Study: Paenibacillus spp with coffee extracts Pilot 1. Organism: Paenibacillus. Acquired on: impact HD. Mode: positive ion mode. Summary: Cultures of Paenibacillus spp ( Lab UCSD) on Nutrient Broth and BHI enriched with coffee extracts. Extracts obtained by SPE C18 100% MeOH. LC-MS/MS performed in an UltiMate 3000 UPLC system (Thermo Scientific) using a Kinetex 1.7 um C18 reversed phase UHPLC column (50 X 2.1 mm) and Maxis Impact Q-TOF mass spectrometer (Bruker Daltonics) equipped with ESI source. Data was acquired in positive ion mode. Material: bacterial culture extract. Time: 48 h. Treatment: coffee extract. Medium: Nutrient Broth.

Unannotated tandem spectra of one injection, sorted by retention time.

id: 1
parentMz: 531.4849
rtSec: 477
peaks:
- {mz: 531.4856, intensity: 100}
- {mz: 104.9631, intensity: 11}
- {mz: 176.0436, intensity: 10}
- {mz: 184.8690, intensity: 7}
- {mz: 228.9691, intensity: 4}
- {mz: 166.9866, intensity: 4}
- {mz: 529.2729, intensity: 3}
- {mz: 237.0986, intensity: 3}
- {mz: 214.9512, intensity: 3}
- {mz: 529.2168, intensity: 3}
- {mz: 186.9746, intensity: 3}
- {mz: 329.2377, intensity: 3}
- {mz: 175.0149, intensity: 3}
- {mz: 176.9948, intensity: 3}

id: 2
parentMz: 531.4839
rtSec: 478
peaks:
- {mz: 531.4837, intensity: 100}
- {mz: 172.9572, intensity: 12}
- {mz: 104.9646, intensity: 9}
- {mz: 184.8687, intensity: 8}
- {mz: 176.0461, intensity: 8}
- {mz: 228.9650, intensity: 5}
- {mz: 158.9400, intensity: 5}
- {mz: 214.9481, intensity: 5}
- {mz: 186.9762, intensity: 4}
- {mz: 175.0134, intensity: 4}
- {mz: 223.0763, intensity: 3}
- {mz: 64.9433, intensity: 3}
- {mz: 176.9925, intensity: 3}
- {mz: 132.9628, intensity: 3}

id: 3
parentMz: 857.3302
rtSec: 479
peaks:
- {mz: 855.0967, intensity: 100}
- {mz: 854.8436, intensity: 93}
- {mz: 855.3467, intensity: 69}
- {mz: 840.3350, intensity: 61}
- {mz: 840.5832, intensity: 48}
- {mz: 854.5921, intensity: 48}
- {mz: 840.8322, intensity: 45}
- {mz: 855.5954, intensity: 39}
- {mz: 840.0812, intensity: 32}
- {mz: 841.0871, intensity: 29}
- {mz: 841.3369, intensity: 14}
- {mz: 826.0613, intensity: 8}
- {mz: 825.5671, intensity: 6}
- {mz: 837.0746, intensity: 6}

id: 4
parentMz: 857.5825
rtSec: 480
peaks:
- {mz: 855.0959, intensity: 100}
- {mz: 854.8448, intensity: 99}
- {mz: 840.3319, intensity: 71}
- {mz: 855.3433, intensity: 66}
- {mz: 840.5829, intensity: 60}
- {mz: 854.5933, intensity: 60}
- {mz: 840.8374, intensity: 39}
- {mz: 840.0828, intensity: 37}
- {mz: 855.5938, intensity: 36}
- {mz: 841.0834, intensity: 26}
- {mz: 855.8467, intensity: 16}
- {mz: 841.3344, intensity: 10}
- {mz: 841.5953, intensity: 8}
- {mz: 811.3091, intensity: 6}

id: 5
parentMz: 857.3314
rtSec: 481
peaks:
- {mz: 854.8447, intensity: 100}
- {mz: 855.0931, intensity: 76}
- {mz: 855.3455, intensity: 63}
- {mz: 840.5834, intensity: 52}
- {mz: 854.5915, intensity: 50}
- {mz: 840.3333, intensity: 43}
- {mz: 855.5967, intensity: 38}
- {mz: 840.8303, intensity: 36}
- {mz: 840.0810, intensity: 31}
- {mz: 841.0825, intensity: 23}
- {mz: 841.3365, intensity: 8}
- {mz: 825.8281, intensity: 6}
- {mz: 825.5663, intensity: 6}
- {mz: 855.1881, intensity: 5}

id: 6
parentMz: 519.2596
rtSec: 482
peaks:
- {mz: 519.2579, intensity: 100}
- {mz: 104.9651, intensity: 12}
- {mz: 172.9585, intensity: 5}
- {mz: 184.8693, intensity: 5}
- {mz: 517.3745, intensity: 4}
- {mz: 175.0121, intensity: 4}
- {mz: 444.3787, intensity: 4}
- {mz: 123.0909, intensity: 4}
- {mz: 517.4639, intensity: 3}
- {mz: 64.9447, intensity: 3}
- {mz: 166.9897, intensity: 3}
- {mz: 255.1247, intensity: 3}
- {mz: 320.2497, intensity: 2}
- {mz: 253.0914, intensity: 2}

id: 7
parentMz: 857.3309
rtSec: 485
peaks:
- {mz: 854.8426, intensity: 100}
- {mz: 855.0933, intensity: 94}
- {mz: 855.3435, intensity: 84}
- {mz: 840.5837, intensity: 58}
- {mz: 840.3315, intensity: 55}
- {mz: 854.5930, intensity: 48}
- {mz: 855.5922, intensity: 41}
- {mz: 840.8331, intensity: 41}
- {mz: 840.0800, intensity: 30}
- {mz: 841.0872, intensity: 20}
- {mz: 841.5859, intensity: 8}
- {mz: 841.3362, intensity: 7}
- {mz: 826.0699, intensity: 7}
- {mz: 493.3229, intensity: 6}

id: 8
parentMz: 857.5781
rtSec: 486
peaks:
- {mz: 855.0936, intensity: 100}
- {mz: 854.8416, intensity: 83}
- {mz: 855.3427, intensity: 72}
- {mz: 840.3314, intensity: 56}
- {mz: 840.5828, intensity: 54}
- {mz: 854.5928, intensity: 50}
- {mz: 840.8298, intensity: 40}
- {mz: 855.5933, intensity: 36}
- {mz: 840.0779, intensity: 35}
- {mz: 855.8438, intensity: 17}
- {mz: 841.0819, intensity: 15}
- {mz: 841.3288, intensity: 11}
- {mz: 854.3506, intensity: 6}
- {mz: 825.8215, intensity: 6}

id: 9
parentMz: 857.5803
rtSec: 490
peaks:
- {mz: 854.8447, intensity: 100}
- {mz: 855.0955, intensity: 89}
- {mz: 855.3478, intensity: 69}
- {mz: 840.3349, intensity: 62}
- {mz: 840.5840, intensity: 61}
- {mz: 854.5947, intensity: 58}
- {mz: 855.5953, intensity: 46}
- {mz: 840.8395, intensity: 39}
- {mz: 840.0833, intensity: 31}
- {mz: 841.0864, intensity: 28}
- {mz: 855.8486, intensity: 17}
- {mz: 841.5833, intensity: 9}
- {mz: 841.3392, intensity: 5}
- {mz: 825.5721, intensity: 5}

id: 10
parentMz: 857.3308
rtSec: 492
peaks:
- {mz: 854.8430, intensity: 100}
- {mz: 855.0958, intensity: 98}
- {mz: 855.3432, intensity: 69}
- {mz: 854.5936, intensity: 58}
- {mz: 840.5834, intensity: 49}
- {mz: 840.3354, intensity: 44}
- {mz: 840.8411, intensity: 33}
- {mz: 840.0802, intensity: 32}
- {mz: 855.5977, intensity: 26}
- {mz: 841.0853, intensity: 20}
- {mz: 841.3337, intensity: 11}
- {mz: 841.5850, intensity: 5}
- {mz: 837.0902, intensity: 5}
- {mz: 825.8210, intensity: 5}

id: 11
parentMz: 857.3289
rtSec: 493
peaks:
- {mz: 854.8414, intensity: 100}
- {mz: 855.0904, intensity: 88}
- {mz: 855.3411, intensity: 69}
- {mz: 840.5831, intensity: 49}
- {mz: 854.5891, intensity: 43}
- {mz: 840.3314, intensity: 37}
- {mz: 855.5953, intensity: 29}
- {mz: 840.8290, intensity: 25}
- {mz: 840.0798, intensity: 23}
- {mz: 841.0828, intensity: 15}
- {mz: 841.3370, intensity: 11}
- {mz: 837.0797, intensity: 5}
- {mz: 826.0693, intensity: 5}
- {mz: 811.3098, intensity: 5}

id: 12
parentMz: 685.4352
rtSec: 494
peaks:
- {mz: 685.4352, intensity: 100}

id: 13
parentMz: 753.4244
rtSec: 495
peaks:
- {mz: 685.4351, intensity: 100}
- {mz: 686.4377, intensity: 47}
- {mz: 88.0812, intensity: 16}
- {mz: 687.4415, intensity: 11}
- {mz: 688.4387, intensity: 3}
- {mz: 519.2592, intensity: 2}
- {mz: 703.4438, intensity: 2}
- {mz: 104.9626, intensity: 2}
- {mz: 198.9535, intensity: 2}
- {mz: 172.9585, intensity: 1}
- {mz: 186.9770, intensity: 1}
- {mz: 254.9628, intensity: 1}
- {mz: 704.4542, intensity: 1}
- {mz: 89.0864, intensity: 1}

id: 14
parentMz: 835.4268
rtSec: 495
peaks:
- {mz: 685.4357, intensity: 100}
- {mz: 686.4385, intensity: 47}
- {mz: 687.4408, intensity: 11}
- {mz: 688.4410, intensity: 2}
- {mz: 532.0135, intensity: 2}
- {mz: 474.3043, intensity: 2}
- {mz: 438.2762, intensity: 2}
- {mz: 703.4467, intensity: 1}
- {mz: 175.0140, intensity: 1}
- {mz: 176.0445, intensity: 1}
- {mz: 173.0570, intensity: 1}
- {mz: 172.9567, intensity: 1}
- {mz: 435.2847, intensity: 1}
- {mz: 409.2594, intensity: 1}

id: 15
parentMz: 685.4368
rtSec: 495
peaks:
- {mz: 685.4362, intensity: 100}

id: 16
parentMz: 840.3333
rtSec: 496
peaks:
- {mz: 840.3316, intensity: 100}
- {mz: 686.4428, intensity: 58}
- {mz: 687.4419, intensity: 33}
- {mz: 685.4403, intensity: 13}
- {mz: 825.5699, intensity: 9}
- {mz: 837.0742, intensity: 9}
- {mz: 826.0770, intensity: 8}
- {mz: 825.8217, intensity: 8}
- {mz: 837.3299, intensity: 7}
- {mz: 688.4453, intensity: 6}
- {mz: 826.3293, intensity: 6}
- {mz: 612.4146, intensity: 5}
- {mz: 175.0140, intensity: 5}
- {mz: 826.5781, intensity: 5}

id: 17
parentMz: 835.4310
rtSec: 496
peaks:
- {mz: 685.4362, intensity: 100}
- {mz: 686.4412, intensity: 52}
- {mz: 687.4423, intensity: 11}
- {mz: 173.0571, intensity: 3}
- {mz: 688.4500, intensity: 2}
- {mz: 175.0130, intensity: 1}
- {mz: 172.9592, intensity: 1}
- {mz: 176.0472, intensity: 1}
- {mz: 703.4574, intensity: 1}
- {mz: 170.1316, intensity: 1}
- {mz: 757.5200, intensity: 1}
- {mz: 612.4109, intensity: 1}

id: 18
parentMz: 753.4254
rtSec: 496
peaks:
- {mz: 685.4363, intensity: 100}
- {mz: 686.4402, intensity: 47}
- {mz: 88.0813, intensity: 15}
- {mz: 687.4435, intensity: 10}
- {mz: 688.4460, intensity: 3}
- {mz: 703.4443, intensity: 1}

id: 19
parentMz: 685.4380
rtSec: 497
peaks:
- {mz: 685.4377, intensity: 100}

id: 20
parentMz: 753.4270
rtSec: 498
peaks:
- {mz: 685.4382, intensity: 100}
- {mz: 686.4406, intensity: 47}
- {mz: 687.4434, intensity: 13}
- {mz: 88.0807, intensity: 13}
- {mz: 688.4547, intensity: 3}
- {mz: 703.4443, intensity: 1}

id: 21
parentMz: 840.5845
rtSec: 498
peaks:
- {mz: 840.5833, intensity: 100}
- {mz: 687.4434, intensity: 46}
- {mz: 686.4397, intensity: 28}
- {mz: 176.9927, intensity: 13}
- {mz: 685.4398, intensity: 10}
- {mz: 826.0684, intensity: 9}
- {mz: 688.4448, intensity: 8}
- {mz: 837.0809, intensity: 7}
- {mz: 825.8176, intensity: 7}
- {mz: 837.3326, intensity: 6}
- {mz: 826.3297, intensity: 6}
- {mz: 415.9319, intensity: 5}
- {mz: 825.5846, intensity: 5}
- {mz: 837.5885, intensity: 5}

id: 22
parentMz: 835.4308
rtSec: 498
peaks:
- {mz: 685.4376, intensity: 100}
- {mz: 686.4414, intensity: 46}
- {mz: 687.4437, intensity: 12}
- {mz: 175.0136, intensity: 2}
- {mz: 173.0575, intensity: 2}
- {mz: 688.4498, intensity: 2}
- {mz: 703.4407, intensity: 1}
- {mz: 176.0448, intensity: 1}
- {mz: 473.9799, intensity: 1}
- {mz: 172.9578, intensity: 1}

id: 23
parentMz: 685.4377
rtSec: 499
peaks:
- {mz: 685.4378, intensity: 100}

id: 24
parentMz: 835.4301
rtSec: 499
peaks:
- {mz: 685.4368, intensity: 100}
- {mz: 686.4399, intensity: 47}
- {mz: 687.4456, intensity: 11}
- {mz: 688.4485, intensity: 2}
- {mz: 173.0571, intensity: 2}
- {mz: 703.4443, intensity: 2}
- {mz: 175.0140, intensity: 1}

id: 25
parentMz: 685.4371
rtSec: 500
peaks:
- {mz: 685.4363, intensity: 100}

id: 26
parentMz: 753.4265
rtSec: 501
peaks:
- {mz: 685.4363, intensity: 100}
- {mz: 686.4391, intensity: 48}
- {mz: 687.4427, intensity: 12}
- {mz: 88.0815, intensity: 8}
- {mz: 688.4447, intensity: 2}
- {mz: 703.4470, intensity: 1}

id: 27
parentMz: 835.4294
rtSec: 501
peaks:
- {mz: 685.4364, intensity: 100}
- {mz: 686.4397, intensity: 52}
- {mz: 687.4431, intensity: 12}
- {mz: 175.0131, intensity: 3}
- {mz: 173.0570, intensity: 2}
- {mz: 703.4437, intensity: 2}
- {mz: 688.4473, intensity: 2}

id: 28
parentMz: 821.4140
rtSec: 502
peaks:
- {mz: 685.4361, intensity: 100}
- {mz: 686.4398, intensity: 50}
- {mz: 687.4409, intensity: 11}
- {mz: 158.1312, intensity: 8}
- {mz: 688.4451, intensity: 2}
- {mz: 703.4470, intensity: 1}

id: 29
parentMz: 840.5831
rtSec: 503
peaks:
- {mz: 840.5818, intensity: 100}
- {mz: 687.4438, intensity: 69}
- {mz: 686.4406, intensity: 51}
- {mz: 685.4369, intensity: 21}
- {mz: 688.4487, intensity: 15}
- {mz: 176.9923, intensity: 12}
- {mz: 826.0717, intensity: 11}
- {mz: 176.0439, intensity: 9}
- {mz: 175.0144, intensity: 8}
- {mz: 825.8167, intensity: 6}
- {mz: 826.3337, intensity: 6}
- {mz: 837.5695, intensity: 5}
- {mz: 493.3235, intensity: 5}
- {mz: 825.5654, intensity: 4}

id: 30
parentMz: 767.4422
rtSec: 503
peaks:
- {mz: 685.4360, intensity: 100}
- {mz: 686.4406, intensity: 43}
- {mz: 102.0991, intensity: 23}
- {mz: 687.4402, intensity: 12}
- {mz: 703.4441, intensity: 2}
- {mz: 688.4453, intensity: 2}
- {mz: 103.1037, intensity: 2}
- {mz: 101.0409, intensity: 2}

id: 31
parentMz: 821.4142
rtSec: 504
peaks:
- {mz: 685.4367, intensity: 100}
- {mz: 686.4407, intensity: 42}
- {mz: 687.4417, intensity: 11}
- {mz: 158.1311, intensity: 7}
- {mz: 688.4521, intensity: 2}
- {mz: 703.4445, intensity: 2}

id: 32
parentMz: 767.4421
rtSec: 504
peaks:
- {mz: 685.4361, intensity: 100}
- {mz: 686.4390, intensity: 52}
- {mz: 102.0987, intensity: 26}
- {mz: 687.4420, intensity: 11}
- {mz: 101.0417, intensity: 3}
- {mz: 688.4502, intensity: 2}
- {mz: 103.1029, intensity: 1}
- {mz: 104.9631, intensity: 1}
- {mz: 703.4484, intensity: 1}
- {mz: 726.4651, intensity: 1}

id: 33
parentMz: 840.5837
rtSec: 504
peaks:
- {mz: 687.4436, intensity: 100}
- {mz: 840.5816, intensity: 100}
- {mz: 686.4406, intensity: 64}
- {mz: 685.4357, intensity: 21}
- {mz: 688.4464, intensity: 19}
- {mz: 175.0132, intensity: 12}
- {mz: 176.9924, intensity: 12}
- {mz: 825.8270, intensity: 9}
- {mz: 826.0768, intensity: 9}
- {mz: 176.0437, intensity: 8}
- {mz: 473.9756, intensity: 6}
- {mz: 836.8347, intensity: 6}
- {mz: 837.3401, intensity: 6}
- {mz: 415.9315, intensity: 5}

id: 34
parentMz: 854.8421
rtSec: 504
peaks:
- {mz: 854.8434, intensity: 100}
- {mz: 840.5809, intensity: 43}
- {mz: 687.4457, intensity: 40}
- {mz: 840.3340, intensity: 39}
- {mz: 840.8315, intensity: 32}
- {mz: 686.4380, intensity: 31}
- {mz: 685.4371, intensity: 28}
- {mz: 840.0838, intensity: 18}
- {mz: 851.5877, intensity: 18}
- {mz: 841.0786, intensity: 15}
- {mz: 851.3389, intensity: 12}
- {mz: 841.3265, intensity: 8}
- {mz: 851.8368, intensity: 7}
- {mz: 525.3458, intensity: 6}

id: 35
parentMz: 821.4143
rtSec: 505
peaks:
- {mz: 685.4363, intensity: 100}
- {mz: 686.4392, intensity: 47}
- {mz: 687.4423, intensity: 11}
- {mz: 158.1315, intensity: 7}
- {mz: 688.4460, intensity: 2}
- {mz: 703.4451, intensity: 2}

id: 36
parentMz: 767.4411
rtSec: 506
peaks:
- {mz: 685.4361, intensity: 100}
- {mz: 686.4378, intensity: 55}
- {mz: 102.0987, intensity: 29}
- {mz: 687.4437, intensity: 12}
- {mz: 101.0411, intensity: 3}
- {mz: 688.4471, intensity: 3}
- {mz: 103.1024, intensity: 2}
- {mz: 703.4435, intensity: 2}
- {mz: 765.4188, intensity: 1}
- {mz: 551.3271, intensity: 1}
- {mz: 104.9642, intensity: 1}

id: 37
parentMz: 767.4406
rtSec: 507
peaks:
- {mz: 685.4359, intensity: 100}
- {mz: 686.4399, intensity: 54}
- {mz: 102.0989, intensity: 27}
- {mz: 687.4437, intensity: 12}
- {mz: 101.0412, intensity: 3}
- {mz: 103.1024, intensity: 3}
- {mz: 688.4521, intensity: 3}
- {mz: 104.9632, intensity: 1}
- {mz: 703.4507, intensity: 1}
- {mz: 551.3247, intensity: 1}
- {mz: 765.4177, intensity: 1}

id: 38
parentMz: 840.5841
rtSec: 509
peaks:
- {mz: 840.5829, intensity: 100}
- {mz: 687.4438, intensity: 46}
- {mz: 686.4390, intensity: 28}
- {mz: 685.4385, intensity: 11}
- {mz: 825.8261, intensity: 9}
- {mz: 688.4487, intensity: 9}
- {mz: 825.5729, intensity: 6}
- {mz: 176.0439, intensity: 6}
- {mz: 175.0145, intensity: 6}
- {mz: 837.5792, intensity: 5}
- {mz: 826.0739, intensity: 5}
- {mz: 176.9931, intensity: 5}
- {mz: 837.0930, intensity: 5}
- {mz: 836.8463, intensity: 5}

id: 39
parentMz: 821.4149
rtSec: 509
peaks:
- {mz: 685.4379, intensity: 100}
- {mz: 686.4414, intensity: 45}
- {mz: 158.1317, intensity: 14}
- {mz: 687.4445, intensity: 10}
- {mz: 688.4484, intensity: 2}
- {mz: 703.4495, intensity: 2}
- {mz: 156.9642, intensity: 1}
- {mz: 670.4595, intensity: 1}

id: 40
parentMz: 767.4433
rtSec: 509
peaks:
- {mz: 685.4379, intensity: 100}
- {mz: 686.4409, intensity: 53}
- {mz: 102.0986, intensity: 41}
- {mz: 687.4462, intensity: 12}
- {mz: 103.1014, intensity: 3}
- {mz: 101.0405, intensity: 3}
- {mz: 703.4464, intensity: 3}
- {mz: 172.9600, intensity: 2}
- {mz: 688.4570, intensity: 2}
- {mz: 104.9654, intensity: 2}
- {mz: 765.4355, intensity: 2}
- {mz: 186.9769, intensity: 1}
- {mz: 268.9843, intensity: 1}
- {mz: 727.4659, intensity: 1}

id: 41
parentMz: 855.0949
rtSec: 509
peaks:
- {mz: 855.0955, intensity: 100}
- {mz: 840.5809, intensity: 53}
- {mz: 840.3344, intensity: 36}
- {mz: 840.8344, intensity: 35}
- {mz: 840.0839, intensity: 26}
- {mz: 841.0874, intensity: 15}
- {mz: 687.4428, intensity: 15}
- {mz: 686.4368, intensity: 12}
- {mz: 841.3314, intensity: 10}
- {mz: 685.4404, intensity: 10}
- {mz: 851.8466, intensity: 8}
- {mz: 532.0178, intensity: 7}
- {mz: 851.5801, intensity: 7}
- {mz: 493.3246, intensity: 6}

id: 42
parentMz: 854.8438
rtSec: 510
peaks:
- {mz: 854.8443, intensity: 100}
- {mz: 840.3333, intensity: 58}
- {mz: 840.5817, intensity: 41}
- {mz: 840.8388, intensity: 36}
- {mz: 840.0831, intensity: 31}
- {mz: 841.0908, intensity: 20}
- {mz: 687.4445, intensity: 12}
- {mz: 851.5878, intensity: 10}
- {mz: 851.8461, intensity: 8}
- {mz: 699.4841, intensity: 7}
- {mz: 841.3298, intensity: 7}
- {mz: 851.3476, intensity: 6}
- {mz: 852.0897, intensity: 6}
- {mz: 512.6666, intensity: 6}

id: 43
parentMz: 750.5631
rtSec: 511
peaks:
- {mz: 685.4381, intensity: 100}
- {mz: 686.4436, intensity: 32}
- {mz: 88.0816, intensity: 19}
- {mz: 687.4416, intensity: 7}
- {mz: 519.2634, intensity: 3}
- {mz: 240.9489, intensity: 2}
- {mz: 228.9691, intensity: 2}
- {mz: 89.0871, intensity: 2}
- {mz: 703.4585, intensity: 1}
- {mz: 186.9769, intensity: 1}
- {mz: 747.1320, intensity: 1}

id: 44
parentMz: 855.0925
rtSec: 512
peaks:
- {mz: 855.0923, intensity: 100}
- {mz: 840.5797, intensity: 52}
- {mz: 840.3325, intensity: 48}
- {mz: 840.0779, intensity: 31}
- {mz: 840.8329, intensity: 27}
- {mz: 841.0834, intensity: 19}
- {mz: 841.3370, intensity: 11}
- {mz: 532.0134, intensity: 8}
- {mz: 512.6718, intensity: 7}
- {mz: 851.8361, intensity: 7}
- {mz: 851.3394, intensity: 7}
- {mz: 841.5836, intensity: 7}
- {mz: 851.5811, intensity: 6}
- {mz: 687.4451, intensity: 6}

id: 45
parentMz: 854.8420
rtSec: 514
peaks:
- {mz: 854.8433, intensity: 100}
- {mz: 840.5829, intensity: 50}
- {mz: 840.3323, intensity: 46}
- {mz: 840.8353, intensity: 32}
- {mz: 840.0794, intensity: 31}
- {mz: 841.0790, intensity: 15}
- {mz: 851.5952, intensity: 11}
- {mz: 641.4291, intensity: 6}
- {mz: 841.3309, intensity: 6}
- {mz: 435.2756, intensity: 6}
- {mz: 851.0840, intensity: 6}
- {mz: 851.3434, intensity: 5}
- {mz: 415.9334, intensity: 5}
- {mz: 583.3892, intensity: 5}

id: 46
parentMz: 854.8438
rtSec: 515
peaks:
- {mz: 854.8429, intensity: 100}
- {mz: 840.5822, intensity: 56}
- {mz: 840.3319, intensity: 44}
- {mz: 840.8362, intensity: 37}
- {mz: 840.0792, intensity: 29}
- {mz: 841.0859, intensity: 22}
- {mz: 851.3487, intensity: 8}
- {mz: 435.2789, intensity: 6}
- {mz: 836.8356, intensity: 6}
- {mz: 583.3887, intensity: 6}
- {mz: 851.0847, intensity: 6}
- {mz: 851.5903, intensity: 6}
- {mz: 841.3443, intensity: 6}
- {mz: 687.4385, intensity: 6}

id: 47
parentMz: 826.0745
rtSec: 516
peaks:
- {mz: 686.4380, intensity: 100}
- {mz: 826.0725, intensity: 84}
- {mz: 687.4390, intensity: 38}
- {mz: 811.5609, intensity: 16}
- {mz: 685.4349, intensity: 14}
- {mz: 670.4614, intensity: 10}
- {mz: 758.5278, intensity: 10}
- {mz: 688.4472, intensity: 10}
- {mz: 172.9592, intensity: 9}
- {mz: 552.0298, intensity: 9}
- {mz: 438.2853, intensity: 8}
- {mz: 758.0212, intensity: 8}
- {mz: 512.6779, intensity: 8}
- {mz: 812.0611, intensity: 8}

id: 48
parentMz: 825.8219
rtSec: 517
peaks:
- {mz: 686.4399, intensity: 100}
- {mz: 825.8209, intensity: 53}
- {mz: 687.4465, intensity: 21}
- {mz: 685.4432, intensity: 14}
- {mz: 532.0162, intensity: 9}
- {mz: 822.5696, intensity: 8}
- {mz: 240.9537, intensity: 8}
- {mz: 787.0507, intensity: 8}
- {mz: 612.9145, intensity: 7}
- {mz: 467.3060, intensity: 7}
- {mz: 688.4489, intensity: 7}
- {mz: 811.3007, intensity: 7}
- {mz: 822.8998, intensity: 7}
- {mz: 823.5535, intensity: 6}

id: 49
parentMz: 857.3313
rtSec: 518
peaks:
- {mz: 855.0939, intensity: 100}
- {mz: 854.8437, intensity: 99}
- {mz: 855.3451, intensity: 69}
- {mz: 854.5903, intensity: 62}
- {mz: 840.5831, intensity: 43}
- {mz: 855.5951, intensity: 41}
- {mz: 840.3323, intensity: 35}
- {mz: 840.8373, intensity: 28}
- {mz: 840.0832, intensity: 27}
- {mz: 841.0873, intensity: 21}
- {mz: 841.3355, intensity: 10}
- {mz: 855.2179, intensity: 5}
- {mz: 513.0094, intensity: 4}
- {mz: 855.0056, intensity: 4}

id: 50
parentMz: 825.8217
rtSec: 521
peaks:
- {mz: 686.4415, intensity: 100}
- {mz: 825.8193, intensity: 85}
- {mz: 687.4478, intensity: 28}
- {mz: 811.3088, intensity: 19}
- {mz: 822.5724, intensity: 15}
- {mz: 240.9501, intensity: 14}
- {mz: 811.5560, intensity: 10}
- {mz: 559.5208, intensity: 10}
- {mz: 519.2609, intensity: 10}
- {mz: 685.4349, intensity: 10}
- {mz: 435.2856, intensity: 10}
- {mz: 583.3992, intensity: 9}
- {mz: 811.8018, intensity: 9}
- {mz: 455.3026, intensity: 8}

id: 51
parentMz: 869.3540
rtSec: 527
peaks:
- {mz: 854.8421, intensity: 100}
- {mz: 869.3523, intensity: 100}
- {mz: 855.0939, intensity: 96}
- {mz: 866.1010, intensity: 75}
- {mz: 865.8505, intensity: 62}
- {mz: 854.6010, intensity: 57}
- {mz: 855.3442, intensity: 56}
- {mz: 866.3535, intensity: 53}
- {mz: 866.6018, intensity: 48}
- {mz: 865.5978, intensity: 40}
- {mz: 855.5957, intensity: 34}
- {mz: 826.0773, intensity: 30}
- {mz: 825.8232, intensity: 27}
- {mz: 840.3353, intensity: 25}

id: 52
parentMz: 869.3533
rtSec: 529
peaks:
- {mz: 869.3540, intensity: 100}
- {mz: 854.8441, intensity: 87}
- {mz: 855.0952, intensity: 75}
- {mz: 865.8475, intensity: 74}
- {mz: 866.0991, intensity: 65}
- {mz: 866.3486, intensity: 41}
- {mz: 855.3463, intensity: 40}
- {mz: 854.5908, intensity: 35}
- {mz: 865.5995, intensity: 30}
- {mz: 866.5994, intensity: 30}
- {mz: 825.8123, intensity: 27}
- {mz: 826.0753, intensity: 21}
- {mz: 840.3317, intensity: 19}
- {mz: 855.5994, intensity: 18}

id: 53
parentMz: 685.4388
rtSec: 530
peaks:
- {mz: 685.4384, intensity: 100}

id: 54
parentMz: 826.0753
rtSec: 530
peaks:
- {mz: 826.0749, intensity: 100}
- {mz: 686.4399, intensity: 79}
- {mz: 687.4496, intensity: 39}
- {mz: 254.9694, intensity: 25}
- {mz: 532.0206, intensity: 14}
- {mz: 757.5200, intensity: 13}
- {mz: 609.7475, intensity: 13}
- {mz: 268.9857, intensity: 12}
- {mz: 583.8890, intensity: 12}
- {mz: 438.2840, intensity: 10}
- {mz: 823.1675, intensity: 10}
- {mz: 685.4466, intensity: 10}
- {mz: 811.3452, intensity: 10}
- {mz: 811.0692, intensity: 9}

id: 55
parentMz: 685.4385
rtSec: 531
peaks:
- {mz: 685.4380, intensity: 100}

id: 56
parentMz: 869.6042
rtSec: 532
peaks:
- {mz: 869.6055, intensity: 100}
- {mz: 855.0937, intensity: 86}
- {mz: 866.1017, intensity: 83}
- {mz: 854.8490, intensity: 63}
- {mz: 865.8512, intensity: 54}
- {mz: 854.5889, intensity: 53}
- {mz: 866.3530, intensity: 48}
- {mz: 855.3386, intensity: 43}
- {mz: 855.5968, intensity: 34}
- {mz: 866.6013, intensity: 30}
- {mz: 866.8509, intensity: 24}
- {mz: 825.8226, intensity: 23}
- {mz: 840.3287, intensity: 19}
- {mz: 840.8298, intensity: 18}

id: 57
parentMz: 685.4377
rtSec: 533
peaks:
- {mz: 685.4369, intensity: 100}

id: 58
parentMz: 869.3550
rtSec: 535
peaks:
- {mz: 869.3520, intensity: 100}
- {mz: 854.8470, intensity: 92}
- {mz: 855.0953, intensity: 78}
- {mz: 855.3445, intensity: 72}
- {mz: 866.1008, intensity: 72}
- {mz: 865.8505, intensity: 62}
- {mz: 854.5931, intensity: 44}
- {mz: 866.6110, intensity: 38}
- {mz: 866.3532, intensity: 38}
- {mz: 855.5975, intensity: 37}
- {mz: 826.0710, intensity: 18}
- {mz: 840.5779, intensity: 18}
- {mz: 865.6061, intensity: 17}
- {mz: 826.3204, intensity: 15}

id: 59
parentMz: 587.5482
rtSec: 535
peaks:
- {mz: 587.5466, intensity: 100}
- {mz: 519.2603, intensity: 40}
- {mz: 520.2614, intensity: 18}
- {mz: 585.5278, intensity: 13}
- {mz: 104.9634, intensity: 10}
- {mz: 172.9581, intensity: 5}
- {mz: 584.3821, intensity: 5}
- {mz: 186.9764, intensity: 4}
- {mz: 521.2578, intensity: 4}
- {mz: 584.5179, intensity: 3}
- {mz: 132.9610, intensity: 3}
- {mz: 176.0408, intensity: 2}
- {mz: 158.9429, intensity: 2}
- {mz: 331.9193, intensity: 2}

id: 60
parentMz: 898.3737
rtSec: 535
peaks:
- {mz: 854.8438, intensity: 100}
- {mz: 898.3735, intensity: 96}
- {mz: 855.0940, intensity: 90}
- {mz: 854.5952, intensity: 57}
- {mz: 855.3448, intensity: 53}
- {mz: 855.5945, intensity: 45}
- {mz: 840.3369, intensity: 38}
- {mz: 840.5860, intensity: 36}
- {mz: 841.0805, intensity: 29}
- {mz: 840.0799, intensity: 28}
- {mz: 840.8264, intensity: 23}
- {mz: 855.8492, intensity: 21}
- {mz: 883.8772, intensity: 21}
- {mz: 240.9527, intensity: 21}
